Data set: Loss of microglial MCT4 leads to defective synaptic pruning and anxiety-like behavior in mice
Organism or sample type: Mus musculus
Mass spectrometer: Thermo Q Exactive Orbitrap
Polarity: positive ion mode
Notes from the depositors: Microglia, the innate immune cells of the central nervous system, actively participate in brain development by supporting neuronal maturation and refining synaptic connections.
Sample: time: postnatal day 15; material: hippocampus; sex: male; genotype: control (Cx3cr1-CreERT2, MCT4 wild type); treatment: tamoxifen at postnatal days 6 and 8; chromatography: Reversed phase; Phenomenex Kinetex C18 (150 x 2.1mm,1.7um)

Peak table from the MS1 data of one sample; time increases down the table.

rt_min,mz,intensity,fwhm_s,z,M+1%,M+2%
0.04,119.025,3.9e4,3,-,-,-
0.04,269.921,3.3e4,2,-,-,-
0.04,269.211,2.6e4,3,-,-,-
0.04,103.532,3.0e4,2,-,-,-
0.04,199.133,2.9e4,8,-,-,-
0.05,296.971,4.5e4,3,-,-,-
0.05,382.837,3.7e4,3,-,-,-
0.05,122.097,2.9e4,2,-,-,-
0.05,329.918,4.0e4,2,-,-,-
0.05,371.036,3.5e4,7,-,-,-
0.05,167.982,3.1e4,3,-,-,-
0.05,260.924,3.0e4,4,-,-,-
0.05,112.510,2.7e4,3,-,-,-
0.06,68.993,3.2e5,11,-,-,-
0.06,133.975,8.6e4,3,-,-,-
0.06,187.964,3.1e4,7,-,-,-
0.06,236.957,2.9e4,4,-,-,-
0.06,169.009,2.6e4,3,-,-,-
0.06,112.520,5.9e4,3,-,-,-
0.06,350.892,3.1e4,3,-,-,-
0.06,339.861,3.0e4,2,-,-,-
0.06,93.024,2.9e4,2,-,-,-
0.06,154.942,2.9e4,2,-,-,-
0.06,104.512,2.9e4,7,-,-,-
0.07,154.984,1.2e5,5,-,-,-
0.07,104.532,4.2e4,8,-,-,-
0.07,189.980,3.3e4,7,-,-,-
0.07,117.935,2.8e4,2,-,-,-
0.07,151.076,2.7e4,4,-,-,-
0.07,119.086,2.2e4,2,-,-,-
0.08,98.517,5.1e4,3,-,-,-
0.08,78.500,3.2e4,5,-,-,-
0.08,105.520,4.7e4,11,-,-,-
0.08,94.547,3.8e4,4,-,-,-
0.08,158.081,2.7e4,3,-,-,-
0.08,80.016,2.6e4,2,-,-,-
0.09,210.933,3.9e4,5,-,-,-
0.09,89.002,3.9e4,12,-,-,-
0.09,117.970,3.4e4,7,-,-,-
0.09,103.956,3.2e4,5,-,-,-
0.09,130.050,2.6e4,6,-,-,-
0.09,118.065,2.6e4,3,-,-,-
0.09,88.525,4.4e4,17,-,-,-
0.09,91.529,2.4e4,3,-,-,-
0.10,133.975,7.6e4,3,-,-,-
0.10,139.999,3.1e4,11,-,-,-
0.10,135.946,2.5e4,6,-,-,-
0.10,122.019,2.1e4,3,-,-,-
0.11,131.979,3.5e4,2,-,-,-
0.11,86.006,3.2e4,1,-,-,-
0.11,199.076,2.8e4,3,-,-,-
0.12,227.128,2.3e4,2,-,-,-
0.12,111.023,5.8e4,4,-,-,-
0.12,97.029,3.6e4,5,-,-,-
0.12,234.170,3.1e4,4,-,-,-
0.12,126.028,3.0e4,5,-,-,-
0.12,157.029,2.7e4,8,-,-,-
0.12,224.996,2.6e4,4,-,-,-
0.12,227.164,2.4e4,2,-,-,-
0.13,124.039,4.9e4,11,-,-,-
0.13,143.107,2.9e4,4,-,-,-
0.13,144.024,2.9e4,2,-,-,-
0.13,83.039,2.7e4,2,-,-,-
0.13,215.016,2.5e4,2,-,-,-
0.14,113.960,1.3e5,2,-,-,-
0.14,125.961,3.3e4,11,-,-,-
0.14,98.060,3.2e4,6,-,-,-
0.14,88.953,3.1e4,4,-,-,-
0.14,83.086,2.9e4,3,-,-,-
0.14,286.855,2.6e4,3,-,-,-
0.14,141.979,2.9e4,4,-,-,-
0.15,110.017,1.7e5,2,-,-,-
0.15,188.458,3.7e4,8,-,-,-
0.15,250.147,2.5e4,3,-,-,-
0.15,67.996,2.4e4,3,-,-,-
0.15,113.036,5.1e4,8,-,-,-
0.15,104.107,4.3e4,2,-,-,-
0.15,212.001,4.1e4,2,-,-,-
0.15,145.990,3.9e4,13,-,-,-
0.15,112.520,3.9e4,4,-,-,-
0.15,225.996,3.3e4,3,-,-,-
0.15,100.112,2.7e4,4,-,-,-
0.15,173.030,2.5e4,3,-,-,-
0.16,143.963,3.7e4,24,-,-,-
0.16,201.991,3.4e4,3,-,-,-
0.16,159.102,2.7e4,4,-,-,-
0.16,264.873,2.6e4,3,-,-,-
0.17,102.037,1.1e5,6,-,-,-
0.17,141.965,4.2e4,6,-,-,-
0.17,151.983,3.7e4,4,-,-,-
0.17,227.128,3.6e4,5,-,-,-
0.17,142.967,3.3e4,4,-,-,-
0.17,348.071,2.8e4,3,-,-,-
0.17,90.507,1.0e5,8,-,-,-
0.17,183.138,3.8e4,23,-,-,-
0.18,141.051,4.2e4,13,-,-,-
0.18,133.927,3.5e4,12,-,-,-
0.18,382.837,3.5e4,5,-,-,-
0.18,133.979,3.0e4,3,-,-,-
0.18,154.942,2.9e4,6,-,-,-
0.18,127.972,2.7e4,5,-,-,-
0.19,153.128,2.5e4,3,-,-,-
0.19,136.076,3.3e4,3,-,-,-
0.19,129.959,2.9e4,4,-,-,-
0.19,211.169,2.9e4,5,-,-,-
0.20,111.023,6.0e4,3,-,-,-
0.20,99.516,4.7e4,4,-,-,-
0.20,72.009,3.1e4,6,-,-,-
0.21,127.982,3.3e4,4,-,-,-
0.21,98.961,2.9e4,2,-,-,-
0.21,113.960,1.4e5,7,-,-,-
0.21,226.016,3.7e4,12,-,-,-
0.21,195.099,3.7e4,4,-,-,-
0.21,112.510,3.5e4,3,-,-,-
0.21,371.036,3.4e4,5,-,-,-
0.21,212.000,3.2e4,2,-,-,-
0.21,199.076,2.9e4,5,-,-,-
0.21,201.972,2.9e4,5,-,-,-
0.21,97.029,2.6e4,2,-,-,-
0.21,185.154,2.5e4,5,-,-,-
0.21,215.016,2.3e4,2,-,-,-
0.22,132.066,2.7e4,6,-,-,-
0.23,183.986,1.2e5,6,-,-,-
0.23,133.975,9.0e4,8,-,-,-
0.23,111.023,5.6e4,4,-,-,-
0.23,122.096,3.7e4,8,-,-,-
0.23,111.081,3.5e4,8,-,-,-
0.23,122.060,2.8e4,3,-,-,-
0.23,169.009,2.7e4,2,-,-,-
0.24,129.959,3.6e4,3,-,-,-
0.24,348.071,2.8e4,2,-,-,-
0.24,269.247,2.6e4,4,-,-,-
0.25,112.520,5.3e4,4,-,-,-
0.25,131.979,4.0e4,8,-,-,-
0.25,87.055,3.8e4,4,-,-,-
0.25,127.112,3.7e4,5,-,-,-
0.25,100.039,3.2e4,4,-,-,-
0.25,272.919,3.0e4,3,-,-,-
0.25,189.980,2.9e4,4,-,-,-
0.26,141.954,4.2e4,3,-,-,-
0.26,188.458,4.2e4,15,-,-,-
0.26,119.014,3.1e4,4,-,-,-
0.26,140.952,2.7e4,3,-,-,-
0.26,169.998,3.3e4,6,-,-,-
0.26,153.128,2.9e4,2,-,-,-
0.28,93.016,5.6e4,29,-,-,-
0.28,105.520,4.6e4,10,-,-,-
0.28,180.472,4.3e4,3,-,-,-
0.28,131.082,3.3e4,7,-,-,-
0.28,100.112,3.2e4,4,-,-,-
0.28,273.955,3.1e4,3,-,-,-
0.29,112.520,4.6e4,3,-,-,-
0.29,296.971,5.1e4,16,-,-,-
0.29,137.000,4.8e4,22,-,-,-
0.29,213.185,4.5e4,3,-,-,-
0.29,269.921,4.3e4,12,-,-,-
0.29,153.033,4.3e4,3,-,-,-
0.29,125.038,4.1e4,15,-,-,-
0.29,199.133,4.0e4,14,-,-,-
0.29,119.025,4.0e4,10,-,-,-
0.29,111.537,3.6e4,3,-,-,-
0.29,133.927,3.6e4,3,-,-,-
0.29,327.881,3.6e4,2,-,-,-
0.29,157.029,3.5e4,6,-,-,-
0.29,197.154,3.5e4,9,-,-,-
0.29,156.984,3.3e4,3,-,-,-
0.29,125.003,3.3e4,5,-,-,-
0.29,224.996,3.0e4,3,-,-,-
0.30,196.017,3.8e5,10,-,-,-
0.30,90.977,3.3e5,9,-,-,-
0.30,209.946,2.5e5,4,-,-,-
0.30,312.943,2.2e5,11,-,-,-
0.30,111.541,2.2e5,17,-,-,-
0.30,224.012,2.2e5,11,-,-,-
0.30,236.907,2.0e5,13,-,-,-
0.30,208.039,2.0e5,11,-,-,-
0.30,220.935,1.9e5,11,-,-,-
0.30,154.985,1.5e5,2,-,-,-
0.30,255.944,1.2e5,13,-,-,-
0.30,162.008,1.1e5,13,-,-,-
0.30,288.922,1.0e5,9,-,-,-
0.30,289.927,9.9e4,11,-,-,-
0.30,339.904,9.5e4,6,-,-,-
0.30,208.191,8.4e4,4,-,-,-
0.30,94.547,7.4e4,2,-,-,-
0.30,213.983,7.0e4,10,-,-,-
0.30,201.991,5.6e4,7,-,-,-
0.30,382.837,4.8e4,6,-,-,-
0.30,155.070,4.5e4,32,-,-,-
0.30,131.969,4.5e4,4,-,-,-
0.30,371.036,4.2e4,6,-,-,-
0.30,167.006,4.1e4,3,-,-,-
0.30,118.032,4.1e4,18,-,-,-
0.30,235.960,4.0e4,6,-,-,-
0.30,199.076,3.9e4,13,-,-,-
0.30,246.862,3.8e4,2,-,-,-
0.30,275.960,3.6e4,18,-,-,-
0.30,164.067,3.5e4,3,-,-,-
0.30,329.918,3.5e4,8,-,-,-
0.30,97.040,3.5e4,21,-,-,-
0.30,187.964,3.2e4,6,-,-,-
0.30,249.970,3.2e4,10,-,-,-
0.30,199.169,3.2e4,5,-,-,-
0.30,286.855,3.1e4,7,-,-,-
0.30,165.091,2.8e4,4,-,-,-
0.30,434.852,2.7e4,3,-,-,-
0.30,110.016,1.8e5,9,-,-,-
0.30,154.984,1.6e5,6,-,-,-
0.30,193.974,1.6e5,8,-,-,-
0.30,183.986,1.3e5,6,2,27,-
0.30,226.951,1.3e5,4,-,-,-
0.30,113.007,6.4e4,9,-,-,-
0.30,261.917,4.9e4,13,-,-,-
0.30,180.160,4.8e4,21,-,-,-
0.30,124.040,4.8e4,3,-,-,-
0.30,260.924,3.9e4,11,-,-,-
0.30,139.999,3.8e4,7,-,-,-
0.30,141.051,3.6e4,4,-,-,-
0.30,339.860,3.4e4,4,-,-,-
0.30,158.154,3.3e4,3,-,-,-
0.30,98.071,3.2e4,9,-,-,-
0.30,70.065,2.9e4,5,-,-,-
0.30,144.024,2.9e4,4,-,-,-
0.30,124.051,2.8e4,3,-,-,-
0.31,104.532,4.4e4,14,-,-,-
0.31,72.045,3.8e4,3,-,-,-
0.31,141.994,3.6e4,5,-,-,-
0.31,110.009,3.2e4,6,-,-,-
0.31,183.982,5.7e4,18,-,-,-
0.31,318.887,3.3e4,6,-,-,-
0.32,107.950,3.9e4,14,-,-,-
0.32,151.112,3.0e4,6,-,-,-
0.32,211.169,3.0e4,5,-,-,-
0.32,303.884,2.7e4,3,-,-,-
0.33,133.975,8.6e4,6,-,-,-
0.33,112.520,4.6e4,6,-,-,-
0.33,181.123,4.3e4,28,-,-,-
0.33,104.512,2.8e4,3,-,-,-
0.33,247.965,2.5e4,5,-,-,-
0.34,106.029,5.0e4,16,-,-,-
0.34,195.099,4.6e4,13,-,-,-
0.34,131.082,3.6e4,9,-,-,-
0.34,127.972,3.6e4,4,-,-,-
0.34,130.050,3.5e4,4,-,-,-
0.34,133.979,3.3e4,4,-,-,-
0.34,169.009,3.1e4,3,-,-,-
0.34,100.112,3.1e4,6,-,-,-
0.34,181.015,2.9e4,4,-,-,-
0.35,86.006,3.5e4,2,-,-,-
0.35,225.996,3.2e4,6,-,-,-
0.35,72.009,3.6e4,5,-,-,-
0.35,131.997,3.6e4,6,-,-,-
0.36,83.086,3.5e4,4,-,-,-
0.36,138.991,3.4e4,4,-,-,-
0.36,189.980,3.1e4,6,-,-,-
0.36,109.065,3.0e4,2,-,-,-
0.36,99.516,2.9e4,2,-,-,-
0.36,82.519,2.8e4,5,-,-,-
0.36,153.128,2.6e4,5,-,-,-
0.36,111.055,3.1e4,14,-,-,-
0.36,201.972,2.7e4,2,-,-,-
0.37,98.509,1.4e5,10,-,-,-
0.37,98.508,5.5e4,4,-,-,-
0.38,110.017,1.7e5,15,-,-,-
0.38,181.084,4.4e4,18,-,-,-
0.38,130.492,4.3e4,23,-,-,-
0.38,143.107,4.0e4,17,-,-,-
0.38,100.039,3.6e4,5,-,-,-
0.38,213.185,3.4e4,14,-,-,-
0.38,234.170,3.1e4,5,-,-,-
0.38,119.086,3.1e4,2,-,-,-
0.38,269.248,2.8e4,5,-,-,-
0.38,133.927,2.7e4,3,-,-,-
0.38,269.211,2.6e4,2,-,-,-
0.38,85.029,2.5e4,1,-,-,-
0.38,133.975,7.4e4,3,-,-,-
0.38,215.016,3.5e4,4,-,-,-
0.38,69.070,2.7e4,3,-,-,-
0.38,144.024,2.4e4,4,-,-,-
0.39,111.537,4.3e4,3,-,-,-
0.39,172.953,3.0e4,5,-,-,-
0.39,111.023,7.0e4,9,-,-,-
0.39,114.026,3.3e4,5,-,-,-
0.39,121.027,3.0e4,7,-,-,-
0.39,109.065,3.0e4,4,-,-,-
0.40,110.024,1.7e5,12,-,-,-
0.40,90.529,9.8e4,16,-,-,-
0.40,209.154,3.7e4,13,-,-,-
0.40,124.087,3.6e4,16,-,-,-
0.40,131.011,2.7e4,3,-,-,-
0.40,87.055,2.6e4,2,-,-,-
0.41,154.985,1.1e5,2,-,-,-
0.41,141.953,4.8e4,1,-,-,-
0.41,98.517,4.2e4,3,-,-,-
0.41,106.992,3.5e4,9,-,-,-
0.42,127.112,3.7e4,6,-,-,-
0.43,87.092,4.7e4,3,-,-,-
0.43,131.969,4.5e4,6,-,-,-
0.43,99.516,3.0e4,2,-,-,-
0.43,112.972,2.8e4,3,-,-,-
0.44,154.984,1.4e5,8,-,-,-
0.44,131.969,4.1e4,8,-,-,-
0.44,170.961,2.7e4,3,-,-,-
0.44,88.953,2.7e4,4,-,-,-
0.44,120.015,5.7e4,4,-,-,-
0.44,141.964,4.7e4,3,-,-,-
0.44,181.084,4.3e4,1,-,-,-
0.44,235.960,3.9e4,3,-,-,-
0.44,112.956,3.6e4,12,-,-,-
0.44,296.971,3.4e4,4,-,-,-
0.44,138.055,3.3e4,7,-,-,-
0.44,171.138,3.3e4,4,-,-,-
0.44,103.532,2.9e4,5,-,-,-
0.45,90.507,1.2e5,8,-,-,-
0.45,141.953,5.6e4,2,-,-,-
0.45,168.010,4.4e4,21,-,-,-
0.45,269.921,4.2e4,12,-,-,-
0.45,232.928,3.8e4,21,-,-,-
0.45,227.128,3.6e4,10,-,-,-
0.45,130.050,3.3e4,8,-,-,-
0.45,187.133,3.1e4,4,-,-,-
0.45,99.015,2.7e4,3,-,-,-
0.46,110.016,1.5e5,4,-,-,-
0.46,183.986,1.2e5,7,-,-,-
0.46,90.523,9.9e4,25,-,-,-
0.46,111.023,7.6e4,3,-,-,-
0.46,88.525,4.1e4,10,-,-,-
0.46,122.060,2.8e4,6,-,-,-
0.46,115.029,5.3e4,9,-,-,-
0.46,104.532,5.0e4,8,-,-,-
0.46,112.510,4.2e4,16,-,-,-
0.46,98.961,3.5e4,6,-,-,-
0.46,98.060,2.6e4,5,-,-,-
0.47,68.993,3.5e5,12,-,-,-
0.47,77.001,3.8e4,2,-,-,-
0.47,87.055,3.1e4,2,-,-,-
0.47,164.067,2.8e4,3,-,-,-
0.47,141.952,4.9e4,6,-,-,-
0.47,110.027,3.6e4,5,-,-,-
0.47,127.972,3.6e4,7,-,-,-
0.47,151.076,3.3e4,10,-,-,-
0.47,89.002,3.2e4,6,-,-,-
0.48,125.961,3.7e4,3,-,-,-
0.49,141.964,4.6e4,4,-,-,-
0.49,105.520,4.0e4,6,-,-,-
0.49,201.018,3.0e4,2,-,-,-
0.49,100.513,2.6e4,5,-,-,-
0.50,212.001,4.2e4,16,-,-,-
0.50,153.128,3.8e4,7,-,-,-
0.50,125.003,3.6e4,12,-,-,-
0.50,72.045,3.4e4,11,-,-,-
0.50,122.097,3.3e4,13,-,-,-
0.50,167.020,2.9e4,3,-,-,-
0.50,98.071,2.8e4,5,-,-,-
0.50,154.984,1.6e5,3,-,-,-
0.50,135.003,7.1e4,2,-,-,-
0.50,173.078,4.3e4,28,-,-,-
0.50,199.169,4.1e4,3,-,-,-
0.50,273.955,3.7e4,4,-,-,-
0.50,296.971,3.6e4,3,-,-,-
0.50,275.960,3.4e4,8,-,-,-
0.50,106.029,3.3e4,1,-,-,-
0.50,240.032,3.2e4,5,-,-,-
0.50,269.247,3.1e4,3,-,-,-
0.50,165.091,3.0e4,3,-,-,-
0.50,222.504,2.7e4,2,-,-,-
0.50,69.495,2.4e4,3,-,-,-
0.51,110.017,1.6e5,5,-,-,-
0.51,154.999,5.4e4,10,-,-,-
0.51,173.117,4.2e4,28,-,-,-
0.51,227.164,3.9e4,4,-,-,-
0.51,115.050,3.0e4,4,-,-,-
0.51,123.965,3.4e4,4,-,-,-
0.51,225.996,3.1e4,4,-,-,-
0.51,158.154,2.4e4,3,-,-,-
0.52,109.065,4.1e4,6,-,-,-
0.52,185.154,3.3e4,4,-,-,-
0.53,417.847,6.0e4,6,-,-,-
0.53,226.016,4.8e4,11,-,-,-
0.53,140.982,3.3e4,9,-,-,-
0.53,88.953,3.2e4,5,-,-,-
0.53,133.979,3.1e4,2,-,-,-
0.53,225.132,2.9e4,2,-,-,-
0.53,102.037,9.9e4,5,-,-,-
0.53,131.979,5.1e4,9,-,-,-
0.53,127.112,4.0e4,4,-,-,-
0.53,391.284,3.8e4,17,-,-,-
0.53,264.873,3.1e4,2,-,-,-
0.53,90.020,2.8e4,2,-,-,-
0.54,110.016,1.8e5,5,-,-,-
0.54,174.999,5.6e4,7,-,-,-
0.54,235.960,4.3e4,4,-,-,-
0.54,110.027,3.7e4,4,-,-,-
0.55,154.984,1.5e5,8,-,-,-
0.55,139.999,3.5e4,2,-,-,-
0.55,78.500,3.2e4,3,-,-,-
0.55,154.985,1.3e5,2,-,-,-
0.55,182.979,9.7e4,4,-,-,-
0.55,130.978,7.8e4,7,-,-,-
0.55,112.520,7.2e4,4,-,-,-
